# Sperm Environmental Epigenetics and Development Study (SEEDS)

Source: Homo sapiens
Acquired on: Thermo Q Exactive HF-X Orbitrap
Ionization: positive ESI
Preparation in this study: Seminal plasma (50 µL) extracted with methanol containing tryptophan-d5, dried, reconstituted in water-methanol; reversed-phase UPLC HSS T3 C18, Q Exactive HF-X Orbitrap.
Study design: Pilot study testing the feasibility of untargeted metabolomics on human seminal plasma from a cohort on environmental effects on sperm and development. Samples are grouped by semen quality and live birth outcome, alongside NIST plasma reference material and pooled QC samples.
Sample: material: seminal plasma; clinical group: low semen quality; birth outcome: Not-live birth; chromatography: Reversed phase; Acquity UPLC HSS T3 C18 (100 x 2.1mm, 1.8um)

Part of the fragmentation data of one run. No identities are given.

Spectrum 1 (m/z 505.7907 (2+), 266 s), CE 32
70.065 / 3
84.044 / 1
84.081 / 12
86.097 / 2
112.087 / 2
116.071 / 8
129.102 / 30
139.086 / 1
141.102 / 2
197.103 / 2
198.123 / 1
214.126 / 2
222.123 / 3
240.134 / 2
386.227 / 4
391.718 / 3
434.260 / 5
434.764 / 1
442.278 / 7
448.257 / 3
457.269 / 1
496.786 / 3
497.287 / 2
505.792 / 100
570.371 / 2
657.401 / 2
714.428 / 1
771.449 / 5

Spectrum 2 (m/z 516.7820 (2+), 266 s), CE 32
84.081 / 2
86.097 / 1
112.087 / 1
116.071 / 4
129.102 / 5
129.185 / 1
129.206 / 1
216.137 / 1
251.140 / 1
279.144 / 1
302.767 / 1
402.707 / 2
403.208 / 1
411.712 / 1
436.742 / 1
445.257 / 1
459.756 / 1
468.258 / 5
468.754 / 1
507.778 / 2
508.273 / 2
508.765 / 1
516.782 / 100
872.464 / 1
873.451 / 1
900.424 / 1
1010.578 / 3
1011.588 / 1

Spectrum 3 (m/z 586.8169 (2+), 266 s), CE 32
84.045 / 7
84.081 / 20
86.097 / 11
116.071 / 27
129.102 / 46
197.103 / 9
210.114 / 6
442.278 / 16
505.792 / 22
506.293 / 9
517.792 / 74
518.292 / 37
526.792 / 6
529.787 / 8
538.796 / 28
539.297 / 16
544.795 / 57
545.298 / 31
550.797 / 50
551.300 / 27
559.802 / 100
560.304 / 51
568.808 / 25
569.308 / 13
577.812 / 82
578.311 / 45
586.814 / 21
771.446 / 7

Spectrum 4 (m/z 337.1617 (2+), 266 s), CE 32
60.045 / 7
70.065 / 14
84.044 / 13
84.081 / 80
86.096 / 5
112.088 / 4
116.071 / 26
129.102 / 100
139.085 / 4
153.102 / 5
195.112 / 5
197.104 / 16
214.128 / 12
222.124 / 5
223.109 / 7
232.140 / 4
240.134 / 8
277.178 / 7
285.689 / 4
305.180 / 4
327.220 / 6
329.208 / 5
331.526 / 4
331.857 / 7
386.228 / 30
386.730 / 5
442.278 / 41
443.283 / 6

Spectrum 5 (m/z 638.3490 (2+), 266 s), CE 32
105.066 / 14
129.102 / 36
130.050 / 6
147.076 / 7
181.061 / 4
186.124 / 9
199.071 / 4
216.098 / 15
217.080 / 4
234.108 / 9
240.135 / 4
257.161 / 3
299.135 / 3
317.144 / 3
362.205 / 2
419.225 / 4
472.272 / 2
490.264 / 5
530.802 / 2
565.312 / 3
589.334 / 3
629.346 / 4
629.840 / 3
638.349 / 100
687.368 / 3
702.417 / 2
786.436 / 3
857.467 / 2

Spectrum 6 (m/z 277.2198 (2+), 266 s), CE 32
55.054 / 5
58.065 / 7
70.065 / 6
81.070 / 5
83.085 / 9
84.044 / 5
84.081 / 28
98.097 / 8
103.123 / 7
112.112 / 38
120.081 / 9
129.139 / 43
142.123 / 21
143.002 / 4
148.638 / 23
157.152 / 100
157.181 / 4
157.653 / 18
166.086 / 6
172.181 / 9
203.223 / 35
205.123 / 18
217.123 / 16
218.870 / 7
235.170 / 4
248.993 / 6
268.214 / 4
442.277 / 7

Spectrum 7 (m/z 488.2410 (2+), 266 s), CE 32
70.029 / 12
72.081 / 97
84.044 / 36
84.081 / 23
101.071 / 26
102.055 / 9
129.103 / 38
130.050 / 64
145.062 / 12
147.077 / 100
173.057 / 17
199.071 / 11
216.099 / 9
217.081 / 17
226.118 / 22
234.108 / 51
239.149 / 14
240.135 / 15
244.130 / 21
254.115 / 8
272.124 / 19
355.161 / 16
402.217 / 10
576.297 / 17
643.301 / 9
704.351 / 19
742.380 / 19
829.395 / 14

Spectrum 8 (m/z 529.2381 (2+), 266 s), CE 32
102.055 / 3
112.087 / 3
175.119 / 3
222.656 / 5
287.178 / 4
408.702 / 11
409.202 / 4
414.701 / 5
423.707 / 14
424.208 / 5
465.244 / 27
465.745 / 11
471.244 / 10
471.743 / 6
480.249 / 100
480.751 / 41
529.243 / 13

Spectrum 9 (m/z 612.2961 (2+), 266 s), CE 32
116.072 / 5
129.102 / 23
386.231 / 3
442.277 / 6
505.791 / 100
506.293 / 50
771.450 / 4

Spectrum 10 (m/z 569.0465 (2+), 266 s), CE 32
84.044 / 47
84.081 / 11
86.096 / 40
102.055 / 19
110.071 / 67
112.111 / 10
129.067 / 40
129.102 / 27
147.077 / 20
201.123 / 24
225.097 / 18
240.096 / 32
355.126 / 26
440.212 / 9
497.259 / 12
510.257 / 13
553.777 / 35
554.275 / 22
557.275 / 18
557.609 / 18
562.952 / 96
563.280 / 100
563.601 / 31
610.316 / 30
610.809 / 23
666.866 / 10
724.382 / 36
724.859 / 25

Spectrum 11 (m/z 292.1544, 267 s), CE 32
72.937 / 12
84.081 / 12
90.948 / 9
219.867 / 21
261.891 / 34
261.988 / 12
264.009 / 10
274.146 / 12
277.921 / 19
292.155 / 100

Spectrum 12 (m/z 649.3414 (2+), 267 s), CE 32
105.066 / 10
110.072 / 2
129.102 / 7
130.050 / 3
147.077 / 4
181.061 / 2
199.071 / 3
216.099 / 8
256.091 / 2
441.205 / 2
491.299 / 2
508.325 / 2
512.244 / 2
531.745 / 3
541.791 / 2
611.313 / 4
619.379 / 3
630.427 / 2
640.331 / 2
640.832 / 3
649.340 / 100
678.434 / 2
724.404 / 4
852.489 / 3
936.501 / 1
981.537 / 2
1064.565 / 2
1082.575 / 5

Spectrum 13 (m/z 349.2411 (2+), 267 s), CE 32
70.065 / 60
72.081 / 15
84.045 / 45
84.081 / 85
86.097 / 25
98.097 / 14
102.055 / 14
110.096 / 15
112.112 / 14
116.070 / 29
129.102 / 74
176.093 / 36
188.072 / 15
221.158 / 18
222.123 / 14
271.110 / 17
280.217 / 52
313.123 / 16
331.133 / 25
331.231 / 27
334.501 / 16
338.503 / 16
340.166 / 100
344.175 / 71
344.504 / 34
390.201 / 21
405.201 / 19
504.381 / 15

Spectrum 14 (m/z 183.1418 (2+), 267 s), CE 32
58.065 / 15
69.034 / 30
72.937 / 33
83.049 / 17
84.081 / 15
88.968 / 13
89.940 / 11
90.948 / 22
98.096 / 14
102.948 / 14
103.123 / 10
104.963 / 53
105.034 / 26
105.935 / 27
107.950 / 10
111.045 / 15
112.112 / 19
116.325 / 12
129.055 / 16
132.903 / 13
132.958 / 68
137.078 / 17
149.961 / 18
150.967 / 100
166.051 / 31
168.975 / 21
253.979 / 10
279.818 / 14

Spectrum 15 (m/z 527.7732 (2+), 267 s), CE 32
110.071 / 1
131.933 / 1
131.955 / 1
138.053 / 4
160.035 / 1
251.138 / 1
393.187 / 1
405.701 / 1
464.244 / 1
470.241 / 3
470.739 / 1
479.248 / 2
504.261 / 1
512.766 / 6
513.266 / 3
517.770 / 1
518.771 / 5
519.261 / 5
519.758 / 2
527.773 / 100
665.339 / 1
732.376 / 2
762.376 / 3
873.501 / 1
1014.557 / 1
1015.530 / 1
1032.559 / 3
1033.557 / 1

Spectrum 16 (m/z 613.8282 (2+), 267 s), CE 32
110.072 / 8
129.102 / 32
148.062 / 3
153.568 / 3
181.637 / 3
197.104 / 3
214.127 / 3
218.830 / 3
240.137 / 5
271.136 / 3
310.195 / 3
332.145 / 7
494.267 / 4
505.789 / 5
506.288 / 9
506.795 / 23
507.276 / 4
544.756 / 5
605.331 / 4
613.828 / 100
658.339 / 7

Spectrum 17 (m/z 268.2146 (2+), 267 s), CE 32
58.065 / 20
69.071 / 3
84.081 / 18
98.096 / 4
112.112 / 27
129.138 / 3
148.112 / 3
194.653 / 3
205.121 / 5
213.161 / 12
213.664 / 3
222.167 / 5
241.691 / 3
250.696 / 24
251.199 / 8
259.210 / 8
259.702 / 76
260.203 / 27
268.215 / 100
317.214 / 5
350.235 / 2
389.280 / 6
390.269 / 3
407.292 / 19
408.292 / 4
478.365 / 7
479.357 / 3

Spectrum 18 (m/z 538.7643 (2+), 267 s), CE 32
84.080 / 3
86.097 / 2
110.072 / 3
112.112 / 3
129.103 / 3
129.138 / 3
160.035 / 8
393.188 / 3
429.216 / 5
511.237 / 2
523.759 / 57
523.945 / 2
524.260 / 29
529.274 / 3
529.758 / 17
530.259 / 7
538.764 / 100
635.317 / 4
666.339 / 3
732.378 / 2
1024.538 / 9
1025.523 / 4
1054.534 / 4

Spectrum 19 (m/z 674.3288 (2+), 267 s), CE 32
101.071 / 5
129.102 / 12
181.062 / 3
187.108 / 2
226.119 / 4
239.150 / 3
240.135 / 4
284.089 / 3
337.152 / 4
355.162 / 11
373.174 / 4
390.212 / 2
465.242 / 2
477.242 / 7
489.281 / 2
552.294 / 17
552.798 / 5
576.312 / 9
577.314 / 2
609.808 / 5
610.308 / 2
665.325 / 29
665.826 / 16
674.329 / 100
691.339 / 11
692.342 / 3
819.437 / 8
947.497 / 6

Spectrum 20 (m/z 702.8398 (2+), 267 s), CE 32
101.071 / 4
102.055 / 2
129.102 / 9
141.066 / 4
145.060 / 3
159.076 / 5
187.073 / 3
216.098 / 2
226.119 / 2
239.151 / 3
240.133 / 3
244.130 / 3
272.121 / 2
355.164 / 4
390.211 / 3
465.244 / 2
465.738 / 2
477.240 / 5
552.293 / 12
552.801 / 5
576.310 / 8
609.808 / 12
610.302 / 4
691.339 / 8
693.836 / 3
702.842 / 100
819.436 / 7
947.499 / 5

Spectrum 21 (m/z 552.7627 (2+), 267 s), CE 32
84.044 / 50
84.081 / 23
101.071 / 24
102.055 / 19
129.102 / 34
130.050 / 66
147.077 / 100
181.061 / 13
199.071 / 17
216.098 / 9
217.082 / 23
226.119 / 10
227.064 / 8
234.108 / 64
239.151 / 12
240.135 / 13
284.086 / 11
337.151 / 19
355.161 / 53
383.156 / 19
511.217 / 9
552.763 / 19
576.299 / 14
704.357 / 14
754.337 / 13
853.405 / 15
871.418 / 7
940.440 / 7

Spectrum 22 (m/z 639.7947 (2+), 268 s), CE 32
101.071 / 55
102.055 / 17
105.066 / 23
106.050 / 47
129.102 / 55
175.072 / 33
181.061 / 25
193.082 / 83
198.088 / 15
199.071 / 20
216.098 / 50
239.150 / 17
240.137 / 19
284.087 / 21
303.130 / 24
337.151 / 31
355.161 / 100
383.156 / 32
511.216 / 19
578.270 / 24
587.272 / 18
621.782 / 17
630.791 / 16
631.282 / 16
639.795 / 71
754.338 / 31
853.408 / 31
871.409 / 19

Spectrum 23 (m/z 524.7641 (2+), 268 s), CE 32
84.044 / 3
84.081 / 6
86.096 / 6
110.072 / 9
112.087 / 3
129.103 / 4
278.080 / 2
326.147 / 3
355.144 / 2
374.673 / 4
387.171 / 2
387.685 / 3
389.682 / 2
412.161 / 4
438.222 / 2
443.221 / 3
444.726 / 2
458.228 / 2
458.730 / 2
467.233 / 3
467.732 / 2
500.751 / 3
501.248 / 4
509.761 / 14
510.260 / 5
515.760 / 12
516.255 / 7
524.765 / 100

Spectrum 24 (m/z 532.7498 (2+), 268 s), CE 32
84.045 / 36
84.081 / 38
86.096 / 37
101.071 / 13
110.072 / 71
112.087 / 20
116.071 / 13
129.103 / 46
130.050 / 12
197.104 / 13
240.135 / 12
294.054 / 11
312.068 / 15
371.204 / 11
398.183 / 12
442.275 / 16
475.212 / 11
508.740 / 15
514.744 / 35
517.474 / 13
517.738 / 45
521.989 / 13
522.238 / 36
522.480 / 20
523.252 / 15
523.746 / 89
524.248 / 41
532.752 / 100

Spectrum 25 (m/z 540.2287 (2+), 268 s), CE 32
83.557 / 4
84.044 / 9
84.080 / 7
86.096 / 8
100.953 / 4
110.071 / 13
112.086 / 7
129.103 / 8
134.458 / 5
404.677 / 8
405.689 / 5
425.691 / 11
426.192 / 7
434.696 / 7
469.239 / 6
482.723 / 9
491.238 / 70
491.734 / 20
524.761 / 7
540.230 / 100

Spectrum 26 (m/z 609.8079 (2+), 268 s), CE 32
101.071 / 12
110.072 / 90
112.087 / 9
129.102 / 24
130.051 / 7
147.077 / 11
197.104 / 8
225.098 / 13
240.135 / 9
249.099 / 7
267.110 / 8
284.136 / 9
338.186 / 8
467.221 / 7
497.258 / 15
510.263 / 28
537.274 / 13
552.296 / 8
553.783 / 9
576.304 / 8
601.307 / 24
601.803 / 10
609.817 / 100
625.356 / 10
691.337 / 11
753.417 / 14
819.432 / 9
882.454 / 13

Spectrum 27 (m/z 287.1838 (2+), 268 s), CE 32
55.054 / 7
70.065 / 18
72.081 / 100
84.045 / 13
84.081 / 28
112.112 / 7
129.103 / 37
130.067 / 7
130.085 / 28
144.080 / 8
147.113 / 44
155.324 / 5
171.149 / 16
183.113 / 34
183.147 / 12
201.330 / 7
246.182 / 32
274.820 / 7
285.630 / 6
310.171 / 6
345.246 / 18
371.743 / 8
380.759 / 12

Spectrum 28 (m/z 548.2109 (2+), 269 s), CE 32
83.061 / 6
84.044 / 23
84.081 / 9
86.097 / 18
87.055 / 7
101.072 / 7
110.072 / 100
112.112 / 7
126.056 / 12
129.103 / 10
136.076 / 27
138.055 / 9
144.066 / 9
165.055 / 7
182.082 / 10
186.078 / 7
209.138 / 12
227.139 / 12
237.126 / 29
482.722 / 9
499.224 / 10
544.490 / 10
553.776 / 6
558.971 / 6
559.309 / 8
559.625 / 7
643.290 / 23
838.443 / 6

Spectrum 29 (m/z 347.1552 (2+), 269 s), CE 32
72.081 / 40
84.044 / 21
84.081 / 20
85.076 / 100
86.096 / 26
110.072 / 14
112.113 / 17
129.103 / 7
129.139 / 24
130.066 / 12
146.097 / 15
156.150 / 92
192.101 / 35
196.491 / 7
226.049 / 8
239.223 / 10
276.172 / 57
329.249 / 11

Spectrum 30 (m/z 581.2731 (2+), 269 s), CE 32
84.044 / 35
84.081 / 21
101.071 / 17
102.055 / 25
124.040 / 12
129.102 / 30
130.050 / 64
141.066 / 41
147.077 / 100
159.077 / 50
187.072 / 37
217.083 / 22
226.118 / 12
234.108 / 80
239.151 / 15
240.135 / 13
244.128 / 14
272.123 / 14
355.161 / 14
488.242 / 26
572.266 / 12
576.301 / 19
581.274 / 45
704.356 / 22
829.391 / 13
928.443 / 26
975.478 / 16
1015.461 / 18

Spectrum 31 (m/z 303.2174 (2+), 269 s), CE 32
50.878 / 8
58.065 / 24
70.262 / 8
84.081 / 42
98.096 / 16
110.072 / 8
112.112 / 64
113.115 / 10
129.139 / 32
130.066 / 24
132.081 / 8
203.224 / 19
261.055 / 18
272.707 / 9
275.030 / 13
281.224 / 14
285.696 / 9
294.211 / 13
294.704 / 36
303.218 / 100
367.190 / 14
390.264 / 13

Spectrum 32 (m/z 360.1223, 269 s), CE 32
70.065 / 97
84.081 / 11
100.022 / 21
110.071 / 4
110.101 / 4
129.103 / 5
146.027 / 28
156.048 / 60
157.806 / 4
170.866 / 5
187.108 / 100
197.074 / 44
197.109 / 5
225.068 / 22
243.080 / 76
271.075 / 29
314.116 / 79
360.124 / 65

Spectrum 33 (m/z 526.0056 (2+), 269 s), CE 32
84.044 / 36
84.081 / 19
86.097 / 47
101.071 / 16
102.056 / 10
110.072 / 100
112.088 / 11
129.067 / 12
129.102 / 25
130.050 / 15
147.078 / 12
197.104 / 11
225.098 / 12
497.262 / 14
510.253 / 31
510.495 / 18
510.751 / 18
514.247 / 12
514.747 / 36
515.000 / 41
515.251 / 22
519.936 / 12
520.267 / 23
520.598 / 10
521.252 / 11
678.334 / 11
692.720 / 27
693.016 / 30

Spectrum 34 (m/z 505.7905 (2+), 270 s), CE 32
70.065 / 4
84.081 / 14
86.096 / 2
112.087 / 2
116.071 / 8
129.102 / 34
129.125 / 2
130.106 / 2
141.103 / 2
197.104 / 3
214.127 / 3
216.134 / 2
222.125 / 3
240.133 / 4
279.146 / 2
386.231 / 4
391.716 / 2
434.259 / 5
434.764 / 2
442.280 / 9
448.261 / 4
457.265 / 3
496.782 / 3
497.283 / 2
505.792 / 100
570.373 / 3
657.400 / 2
771.455 / 4

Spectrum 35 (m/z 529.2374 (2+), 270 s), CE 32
84.045 / 31
84.081 / 8
86.097 / 24
101.071 / 11
102.055 / 6
110.071 / 41
112.087 / 12
129.101 / 8
130.050 / 12
147.077 / 12
254.125 / 6
457.233 / 7
465.237 / 10
480.248 / 41
480.750 / 16
497.247 / 12
513.748 / 10
513.986 / 11
514.240 / 17
518.242 / 71
518.492 / 58
518.742 / 23
524.747 / 12
524.997 / 13
525.242 / 13
525.493 / 6
529.245 / 100
572.748 / 6

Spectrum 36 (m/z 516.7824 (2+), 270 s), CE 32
84.044 / 2
84.081 / 3
86.097 / 3
88.040 / 1
110.071 / 3
112.087 / 1
116.071 / 4
129.103 / 7
129.184 / 1
133.061 / 2
218.151 / 1
222.123 / 1
227.066 / 1
244.095 / 1
402.708 / 3
403.206 / 1
411.714 / 1
436.743 / 1
445.255 / 1
468.256 / 4
468.757 / 1
507.777 / 2
508.265 / 3
508.773 / 1
516.782 / 100
791.375 / 1
1010.567 / 3
1011.569 / 1

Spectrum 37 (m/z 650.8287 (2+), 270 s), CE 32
110.072 / 7
126.055 / 6
129.102 / 23
145.061 / 6
157.098 / 7
185.093 / 8
186.082 / 8
193.081 / 5
201.124 / 6
232.092 / 6
240.134 / 8
242.114 / 5
274.092 / 8
329.146 / 5
434.189 / 32
435.194 / 5
569.307 / 5
598.308 / 8
618.331 / 6
618.663 / 5
641.823 / 7
642.320 / 5
650.829 / 100
754.384 / 5
825.449 / 10
825.962 / 5
867.471 / 24
868.471 / 8

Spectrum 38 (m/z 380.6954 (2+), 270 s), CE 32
55.055 / 5
72.081 / 100
84.045 / 5
84.081 / 14
85.040 / 5
88.039 / 22
101.071 / 8
118.086 / 11
127.050 / 10
129.102 / 55
145.061 / 12
157.098 / 4
173.056 / 15
209.093 / 6
222.124 / 7
226.119 / 20
239.151 / 17
240.134 / 21
244.129 / 10
254.113 / 4
272.123 / 10
294.670 / 6
355.161 / 10
361.206 / 10
372.186 / 6
471.256 / 14
472.242 / 16
489.266 / 13

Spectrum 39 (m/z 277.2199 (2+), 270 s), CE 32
58.066 / 5
81.070 / 28
84.081 / 11
99.081 / 27
100.112 / 10
101.116 / 6
112.112 / 59
121.065 / 3
129.139 / 100
130.142 / 6
133.064 / 5
157.102 / 6
171.117 / 3
181.101 / 5
199.112 / 12
203.223 / 70
204.225 / 7
210.174 / 6
217.123 / 57
218.126 / 6
235.132 / 4
259.208 / 5
259.706 / 3
268.215 / 13
268.715 / 5
277.220 / 19
315.197 / 4

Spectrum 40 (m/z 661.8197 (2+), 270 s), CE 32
129.102 / 15
141.103 / 1
157.098 / 1
185.092 / 1
222.125 / 2
240.136 / 2
272.086 / 2
279.145 / 1
359.114 / 1
369.135 / 1
434.190 / 1
456.171 / 5
542.258 / 2
569.275 / 2
586.288 / 1
609.294 / 2
618.300 / 1
652.814 / 3
653.309 / 2
661.820 / 100
667.300 / 1
748.386 / 1
754.338 / 6
755.337 / 1
861.455 / 3
867.465 / 1
882.428 / 2
1083.508 / 2

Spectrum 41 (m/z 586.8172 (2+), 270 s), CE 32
84.080 / 25
86.097 / 13
110.071 / 15
116.071 / 26
129.102 / 43
442.276 / 20
473.484 / 13
505.787 / 19
506.291 / 12
517.792 / 68
518.286 / 28
529.786 / 11
538.797 / 28
539.290 / 16
544.797 / 69
545.301 / 45
550.794 / 48
551.295 / 33
559.801 / 100
560.302 / 53
568.799 / 19
569.307 / 15
577.811 / 73
578.314 / 41
586.810 / 25
630.643 / 12
630.971 / 12
771.428 / 11

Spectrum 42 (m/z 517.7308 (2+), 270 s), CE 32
84.044 / 28
84.081 / 39
88.039 / 40
101.071 / 12
110.071 / 19
116.071 / 22
129.066 / 12
129.102 / 64
130.065 / 21
130.087 / 15
133.061 / 100
147.113 / 24
159.093 / 54
181.060 / 13
209.056 / 13
218.150 / 52
226.083 / 13
227.066 / 35
244.093 / 93
333.179 / 29
468.255 / 16
468.750 / 20
500.218 / 17
508.270 / 14
508.765 / 12
605.292 / 51
791.363 / 53
792.363 / 18

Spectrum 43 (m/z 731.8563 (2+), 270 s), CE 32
129.103 / 15
145.061 / 8
157.098 / 10
167.081 / 8
185.092 / 14
193.083 / 8
242.114 / 8
329.145 / 12
434.188 / 57
435.198 / 10
650.820 / 10
683.832 / 24
684.334 / 15
689.835 / 33
690.337 / 22
690.833 / 8
695.836 / 20
696.331 / 11
704.841 / 63
705.335 / 52
705.805 / 10
713.844 / 14
714.329 / 10
722.853 / 100
723.343 / 65
723.824 / 16
731.865 / 16
975.471 / 8

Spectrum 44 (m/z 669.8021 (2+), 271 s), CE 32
101.071 / 3
102.056 / 3
106.050 / 2
129.102 / 11
141.066 / 3
159.077 / 3
193.083 / 4
216.098 / 2
240.137 / 3
491.338 / 2
582.770 / 3
602.281 / 2
603.288 / 2
608.275 / 4
611.285 / 3
617.282 / 4
626.287 / 6
626.783 / 2
638.794 / 4
639.291 / 2
645.793 / 3
646.295 / 2
654.804 / 6
655.296 / 2
660.295 / 2
660.797 / 11
661.294 / 7
669.802 / 100

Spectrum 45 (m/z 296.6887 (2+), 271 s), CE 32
73.047 / 3
265.020 / 7
266.993 / 4
281.051 / 22
283.030 / 18
299.062 / 100

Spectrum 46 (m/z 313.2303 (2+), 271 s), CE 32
58.066 / 5
84.081 / 6
91.054 / 15
112.112 / 10
137.097 / 4
149.024 / 10
252.711 / 4
261.225 / 6
273.718 / 8
281.053 / 22
282.230 / 13
282.732 / 5
283.029 / 8
297.047 / 6
299.062 / 100
300.063 / 9
304.223 / 6

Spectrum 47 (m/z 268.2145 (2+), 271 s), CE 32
58.065 / 19
81.070 / 30
84.081 / 24
98.097 / 9
99.081 / 23
112.112 / 44
129.139 / 15
136.062 / 5
138.625 / 3
201.659 / 10
203.222 / 4
210.172 / 11
213.161 / 7
217.122 / 4
219.139 / 4
222.167 / 5
250.697 / 21
251.198 / 6
259.211 / 12
259.702 / 65
260.204 / 18
268.215 / 100
291.206 / 5
389.278 / 5
407.289 / 13
408.294 / 4
419.341 / 9
478.361 / 5

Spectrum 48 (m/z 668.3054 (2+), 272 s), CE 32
101.071 / 40
102.055 / 21
106.050 / 30
129.102 / 34
141.066 / 45
159.077 / 56
175.071 / 26
187.072 / 39
193.082 / 70
216.098 / 45
226.119 / 17
239.151 / 17
240.135 / 20
244.130 / 17
303.130 / 23
355.163 / 24
408.170 / 16
572.268 / 20
606.784 / 18
615.785 / 29
650.298 / 18
659.300 / 31
659.797 / 26
668.307 / 100
878.423 / 15
928.441 / 34
1015.472 / 16
1143.536 / 21

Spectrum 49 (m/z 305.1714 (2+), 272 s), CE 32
70.065 / 31
84.081 / 55
86.097 / 14
95.061 / 11
110.072 / 100
112.112 / 62
113.963 / 8
129.102 / 40
130.066 / 23
136.088 / 17
157.135 / 15
180.075 / 8
183.149 / 57
202.876 / 11
218.152 / 16
218.869 / 22
220.884 / 12
238.651 / 9
247.659 / 23
248.159 / 16
259.144 / 19
266.164 / 18
283.176 / 58
283.676 / 12
290.150 / 12
290.487 / 13
355.211 / 20
381.223 / 10

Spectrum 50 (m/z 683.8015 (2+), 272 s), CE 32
110.071 / 5
126.057 / 2
129.102 / 3
130.050 / 1
138.054 / 3
144.066 / 2
147.077 / 3
150.015 / 2
186.075 / 2
201.123 / 2
638.782 / 5
639.302 / 3
644.777 / 4
645.287 / 2
653.790 / 7
654.291 / 4
659.790 / 4
660.288 / 2
668.791 / 17
669.301 / 8
674.795 / 7
675.293 / 2
683.801 / 100
740.739 / 2
741.063 / 3
741.370 / 2
808.747 / 3
809.068 / 2

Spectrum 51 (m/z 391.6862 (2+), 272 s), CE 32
70.065 / 26
71.086 / 12
84.044 / 12
84.081 / 75
86.096 / 17
116.071 / 39
129.102 / 100
149.023 / 86
167.033 / 11
197.104 / 15
214.129 / 10
307.166 / 9
355.184 / 17
359.534 / 40
359.869 / 14
363.534 / 76
363.866 / 45
367.533 / 19
373.537 / 49
373.868 / 20
379.541 / 47
379.877 / 34
385.545 / 46
385.881 / 22
386.219 / 13
425.231 / 18
440.236 / 9
442.278 / 31
